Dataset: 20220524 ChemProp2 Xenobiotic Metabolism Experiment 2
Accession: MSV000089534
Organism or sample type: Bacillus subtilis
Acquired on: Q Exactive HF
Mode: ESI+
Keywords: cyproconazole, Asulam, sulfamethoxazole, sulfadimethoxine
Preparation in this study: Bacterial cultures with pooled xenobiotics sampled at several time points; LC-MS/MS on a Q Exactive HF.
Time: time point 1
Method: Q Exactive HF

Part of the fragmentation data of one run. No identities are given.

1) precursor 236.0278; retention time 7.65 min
* 236.027/5%
* 224.834/10%
* 213.035/6%
* 213.012/100%
* 169.969/15%
* 130.965/4%
* 88.022/5%
* 52.992/3%

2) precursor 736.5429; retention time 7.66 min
* 633.382/2%
* 607.391/3%
* 551.327/5%
* 495.265/10%
* 439.201/7%
* 438.295/2%
* 383.140/4%
* 333.189/2%
* 303.323/4%
* 226.950/2%
* 135.003/3%
* 90.977/2%
* 74.097/100%
* 57.071/14%

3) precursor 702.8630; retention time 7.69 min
* 362.924/5%
* 346.933/1%
* 320.185/1%
* 309.781/1%
* 294.937/3%
* 226.972/2%
* 226.951/100%
* 218.008/1%
* 158.964/66%
* 90.977/71%
* 89.060/1%
* 70.997/2%

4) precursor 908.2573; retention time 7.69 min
* 721.250/7%
* 431.083/6%
* 400.664/5%
* 384.189/6%
* 361.026/17%
* 360.028/11%
* 359.029/34%
* 357.067/7%
* 356.072/10%
* 355.071/12%
* 335.072/5%
* 303.311/14%
* 301.058/14%
* 300.061/12%
* 299.061/38%
* 286.009/8%
* 285.009/20%
* 241.090/7%
* 240.097/5%
* 239.095/30%
* 227.955/9%
* 226.951/24%
* 226.042/6%
* 225.043/27%
* 221.083/8%
* 167.055/36%
* 158.964/17%
* 149.045/8%
* 114.074/7%
* 91.058/100%
* 90.977/14%
* 73.047/27%

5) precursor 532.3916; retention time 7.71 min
* 532.391/31%
* 449.091/6%
* 303.324/8%
* 270.070/5%
* 264.190/6%
* 218.915/48%
* 74.097/100%

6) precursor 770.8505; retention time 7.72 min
* 732.254/2%
* 401.705/2%
* 362.925/10%
* 303.348/3%
* 303.309/3%
* 294.937/5%
* 226.971/1%
* 226.951/100%
* 158.964/59%
* 104.107/6%
* 94.098/1%
* 90.977/60%

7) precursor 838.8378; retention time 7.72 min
* 430.915/5%
* 417.055/2%
* 362.925/17%
* 303.321/3%
* 294.938/5%
* 226.951/100%
* 158.964/46%
* 157.181/2%
* 126.033/2%
* 103.919/2%
* 90.977/42%
* 78.046/2%
* 77.883/2%
* 74.097/4%

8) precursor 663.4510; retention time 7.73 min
* 617.559/1%
* 607.388/8%
* 551.328/34%
* 551.240/2%
* 495.265/100%
* 439.203/61%
* 383.140/54%
* 383.084/3%
* 381.977/1%
* 327.078/47%
* 251.046/3%
* 246.974/1%
* 220.159/3%
* 220.134/7%
* 147.118/1%
* 137.065/5%
* 136.062/34%
* 57.071/27%
* 55.031/1%
* 55.028/3%
* 50.970/1%

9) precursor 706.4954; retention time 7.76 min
* 607.392/25%
* 551.327/45%
* 495.266/100%
* 439.202/62%
* 383.140/42%
* 327.077/15%
* 222.074/17%
* 222.048/12%
* 190.787/5%
* 65.074/6%
* 57.071/21%
* 51.011/5%

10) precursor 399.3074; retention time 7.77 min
* 399.309/100%
* 303.336/7%
* 217.942/12%
* 217.916/40%
* 83.924/4%
* 69.071/4%

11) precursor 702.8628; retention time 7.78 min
* 411.336/1%
* 362.925/5%
* 294.939/2%
* 226.974/2%
* 226.951/100%
* 158.964/57%
* 90.977/66%
* 84.984/1%
* 75.025/1%

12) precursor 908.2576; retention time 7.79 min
* 720.494/12%
* 606.430/6%
* 431.088/7%
* 429.086/7%
* 423.904/6%
* 361.026/20%
* 360.030/12%
* 359.029/43%
* 357.069/13%
* 356.070/12%
* 355.069/23%
* 303.350/12%
* 303.309/9%
* 301.061/8%
* 300.061/10%
* 299.062/38%
* 286.011/7%
* 285.009/26%
* 240.094/9%
* 239.094/44%
* 227.955/9%
* 226.951/26%
* 226.044/6%
* 225.043/26%
* 174.166/6%
* 167.056/38%
* 158.964/17%
* 149.045/10%
* 93.055/7%
* 92.057/6%
* 91.058/100%
* 90.977/16%
* 73.047/35%

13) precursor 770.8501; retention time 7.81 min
* 586.065/2%
* 450.138/2%
* 430.912/2%
* 362.925/9%
* 332.392/2%
* 303.325/2%
* 294.939/4%
* 226.951/100%
* 158.964/61%
* 154.877/1%
* 105.110/2%
* 104.107/7%
* 93.923/1%
* 90.977/65%

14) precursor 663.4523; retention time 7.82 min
* 607.390/8%
* 551.328/37%
* 495.329/2%
* 495.265/100%
* 439.203/61%
* 433.739/2%
* 383.140/52%
* 383.084/3%
* 327.078/44%
* 303.347/3%
* 303.313/2%
* 288.115/2%
* 270.760/2%
* 251.047/5%
* 244.826/2%
* 183.975/2%
* 147.117/2%
* 137.065/5%
* 136.062/37%
* 95.086/2%
* 57.071/31%
* 55.031/2%
* 55.028/5%

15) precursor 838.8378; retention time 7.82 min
* 430.913/6%
* 362.925/15%
* 294.938/6%
* 290.150/2%
* 226.951/100%
* 220.134/11%
* 158.964/45%
* 90.977/49%
* 75.913/2%
* 74.097/4%

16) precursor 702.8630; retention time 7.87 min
* 362.927/4%
* 294.938/3%
* 226.951/100%
* 219.209/1%
* 158.964/62%
* 90.977/70%

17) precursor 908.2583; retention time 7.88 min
* 828.933/6%
* 720.937/7%
* 431.085/6%
* 418.989/6%
* 361.025/26%
* 360.028/19%
* 359.028/43%
* 357.069/13%
* 356.069/14%
* 355.068/20%
* 303.343/16%
* 303.299/10%
* 301.059/14%
* 300.062/12%
* 299.061/46%
* 287.007/9%
* 286.007/12%
* 285.009/29%
* 241.091/9%
* 240.095/11%
* 239.096/39%
* 227.955/12%
* 226.952/34%
* 226.043/6%
* 225.043/32%
* 221.086/10%
* 169.051/9%
* 167.056/48%
* 158.964/22%
* 149.045/8%
* 91.058/100%
* 90.977/16%
* 73.047/41%

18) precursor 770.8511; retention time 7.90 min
* 482.991/1%
* 431.989/1%
* 430.913/2%
* 362.927/12%
* 294.939/2%
* 226.951/100%
* 226.913/2%
* 189.076/2%
* 158.964/57%
* 115.022/2%
* 104.107/5%
* 90.977/60%

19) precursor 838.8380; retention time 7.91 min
* 430.912/5%
* 362.926/17%
* 294.939/4%
* 226.951/100%
* 220.154/5%
* 220.127/6%
* 213.762/1%
* 185.224/2%
* 158.964/52%
* 145.030/2%
* 99.955/2%
* 90.977/48%
* 74.097/4%

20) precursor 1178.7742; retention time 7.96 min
* 1013.479/4%
* 498.904/7%
* 484.727/3%
* 430.913/28%
* 362.925/28%
* 294.939/7%
* 226.952/100%
* 224.832/9%
* 170.995/3%
* 165.197/3%
* 158.964/32%
* 157.071/3%
* 94.993/3%
* 90.977/25%

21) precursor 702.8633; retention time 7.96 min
* 646.445/1%
* 577.119/1%
* 561.522/1%
* 362.926/5%
* 353.829/1%
* 294.939/3%
* 226.951/100%
* 158.964/68%
* 90.977/77%
* 89.916/1%

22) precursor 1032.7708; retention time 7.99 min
* 721.004/4%
* 616.745/3%
* 540.639/3%
* 488.872/6%
* 430.915/7%
* 420.882/22%
* 362.926/14%
* 352.897/28%
* 303.309/10%
* 294.939/4%
* 284.993/10%
* 238.227/3%
* 226.951/100%
* 216.922/58%
* 158.964/43%
* 149.019/7%
* 90.977/35%
* 80.948/20%

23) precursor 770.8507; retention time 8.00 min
* 430.914/2%
* 362.927/9%
* 303.322/2%
* 294.939/4%
* 226.951/100%
* 158.964/59%
* 104.107/3%
* 90.977/66%

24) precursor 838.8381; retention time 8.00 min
* 770.547/1%
* 430.914/5%
* 362.973/1%
* 362.926/17%
* 303.338/1%
* 294.939/5%
* 226.951/100%
* 158.964/50%
* 90.977/48%

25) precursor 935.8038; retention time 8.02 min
* 430.911/7%
* 420.884/9%
* 362.925/12%
* 352.898/12%
* 294.936/6%
* 226.951/100%
* 224.840/15%
* 216.922/28%
* 158.964/54%
* 132.972/5%
* 90.977/79%
* 80.948/11%

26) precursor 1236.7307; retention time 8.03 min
* 624.848/4%
* 556.861/10%
* 498.899/5%
* 488.872/13%
* 430.912/14%
* 420.884/38%
* 362.925/15%
* 352.897/29%
* 294.940/5%
* 292.336/2%
* 284.992/3%
* 284.908/2%
* 284.255/2%
* 226.951/100%
* 224.847/6%
* 216.922/51%
* 158.964/35%
* 149.018/5%
* 129.171/2%
* 108.957/2%
* 90.977/26%

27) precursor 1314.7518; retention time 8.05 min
* 702.863/2%
* 634.875/4%
* 566.886/9%
* 498.901/12%
* 430.913/38%
* 362.926/30%
* 294.938/6%
* 226.951/100%
* 158.964/29%
* 90.977/18%

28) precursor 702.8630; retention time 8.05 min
* 362.926/6%
* 294.938/2%
* 226.951/100%
* 158.964/61%
* 90.977/71%

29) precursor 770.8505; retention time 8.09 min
* 430.914/2%
* 362.926/11%
* 294.939/3%
* 226.972/1%
* 226.951/100%
* 158.964/56%
* 104.107/4%
* 90.977/58%
* 84.957/1%
* 62.066/1%

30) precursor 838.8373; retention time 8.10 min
* 430.911/5%
* 362.926/20%
* 303.328/5%
* 294.940/4%
* 226.951/100%
* 226.926/5%
* 189.947/3%
* 158.964/56%
* 90.977/47%
* 80.014/2%

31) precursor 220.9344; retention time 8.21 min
* 198.019/4%
* 156.969/4%
* 104.135/4%
* 91.058/42%
* 90.977/100%
* 84.960/42%
* 73.047/20%

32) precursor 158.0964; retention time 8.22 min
* 158.096/100%
* 152.983/1%
* 148.018/5%
* 146.961/3%
* 135.970/2%
* 135.946/1%
* 134.972/8%
* 133.974/2%
* 129.979/1%
* 128.951/2%
* 127.007/2%
* 125.003/93%
* 120.024/2%
* 117.960/2%
* 116.961/4%
* 116.070/1%
* 115.964/1%
* 113.060/7%
* 112.076/2%
* 111.968/1%
* 106.992/22%
* 102.092/1%
* 97.008/37%
* 93.946/2%
* 84.960/2%
* 78.998/9%
* 76.933/1%
* 75.936/5%
* 74.938/1%
* 74.931/1%
* 72.081/7%
* 55.935/3%

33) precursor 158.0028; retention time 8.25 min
* 152.997/1%
* 148.018/5%
* 134.972/3%
* 130.008/1%
* 129.979/2%
* 125.003/100%
* 120.023/1%
* 116.962/2%
* 115.964/1%
* 113.060/4%
* 106.992/22%
* 97.008/36%
* 93.946/1%
* 78.997/10%
* 75.936/2%
* 72.081/3%

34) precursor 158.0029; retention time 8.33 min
* 148.018/5%
* 130.008/2%
* 125.003/100%
* 120.023/1%
* 113.060/2%
* 106.992/25%
* 97.008/36%
* 78.998/10%
* 72.081/2%

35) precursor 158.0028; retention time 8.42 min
* 148.018/4%
* 130.008/1%
* 125.003/100%
* 120.024/1%
* 113.060/2%
* 106.992/24%
* 97.008/36%
* 78.998/9%
* 72.081/2%

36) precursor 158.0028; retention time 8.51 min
* 148.018/4%
* 125.003/100%
* 120.024/1%
* 113.060/2%
* 106.992/23%
* 97.008/34%
* 78.998/8%
* 72.081/3%

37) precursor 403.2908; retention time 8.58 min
* 308.708/6%
* 303.325/10%
* 218.981/24%
* 218.954/29%
* 127.970/7%
* 115.983/6%
* 74.097/100%
* 60.057/5%

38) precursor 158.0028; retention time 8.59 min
* 148.018/4%
* 125.024/1%
* 125.003/100%
* 113.060/3%
* 106.992/23%
* 97.008/37%
* 78.998/8%
* 72.081/3%

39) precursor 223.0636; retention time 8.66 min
* 223.063/57%
* 209.014/34%
* 164.882/35%
* 149.024/34%
* 91.058/100%

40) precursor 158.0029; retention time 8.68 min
* 148.018/4%
* 125.003/100%
* 113.060/3%
* 106.992/23%
* 97.008/38%
* 95.050/1%
* 78.998/10%
* 72.081/3%
